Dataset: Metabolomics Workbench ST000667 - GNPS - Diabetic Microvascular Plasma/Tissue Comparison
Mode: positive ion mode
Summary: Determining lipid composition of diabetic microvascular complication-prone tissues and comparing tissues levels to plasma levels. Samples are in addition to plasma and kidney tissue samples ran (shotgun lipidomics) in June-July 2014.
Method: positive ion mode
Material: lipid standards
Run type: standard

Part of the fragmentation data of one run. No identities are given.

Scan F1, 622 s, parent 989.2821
strong (>30%): 355.070 371.100 989.282
medium (5-30%): 281.050 341.018 429.089 445.119 503.104 907.276
weak (<5%): 297.082

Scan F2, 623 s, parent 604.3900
strong (>30%): 263.166 604.384
medium (5-30%): 177.129 207.100 475.237 531.290
weak (<5%): 87.041 163.075 411.048 544.256

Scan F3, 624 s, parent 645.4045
strong (>30%): 59.063 450.980 626.995
medium (5-30%): 348.864 366.888 468.976 524.927 524.977 541.005 610.493

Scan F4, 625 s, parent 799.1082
strong (>30%): 217.018 411.047 605.078
medium (5-30%): 524.475 525.482 799.101
weak (<5%): 539.489 553.507 587.051 587.073

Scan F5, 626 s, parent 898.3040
strong (>30%): 898.298
medium (5-30%): 593.838 594.843 595.857 596.859 597.865 609.863 610.874 612.878
weak (<5%): 611.866

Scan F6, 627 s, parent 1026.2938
strong (>30%): 355.070 371.102 1026.292
medium (5-30%): 281.051 341.017 429.089 445.120 503.106
weak (<5%): 266.998 297.082

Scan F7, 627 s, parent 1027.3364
strong (>30%): 355.070 371.101 429.089 445.119
medium (5-30%): 281.051 341.017 356.070 372.102 430.091 446.121

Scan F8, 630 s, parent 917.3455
strong (>30%): 612.884 613.890 917.343
medium (5-30%): 611.879 614.897
weak (<5%): 610.907 914.396

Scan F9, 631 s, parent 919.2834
strong (>30%): 613.891 614.895
medium (5-30%): 612.887 615.903
weak (<5%): 916.400

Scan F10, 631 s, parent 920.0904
strong (>30%): 613.893 614.896 615.899
weak (<5%): 612.888 616.899

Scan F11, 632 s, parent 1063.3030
strong (>30%): 355.071 371.102 1063.303
medium (5-30%): 281.051 341.018 429.090 445.122 503.107 923.313 1003.279

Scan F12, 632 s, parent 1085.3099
strong (>30%): 921.297 923.307 1025.259 1085.301
medium (5-30%): 612.886 613.888 922.299 924.320 1024.255 1025.319
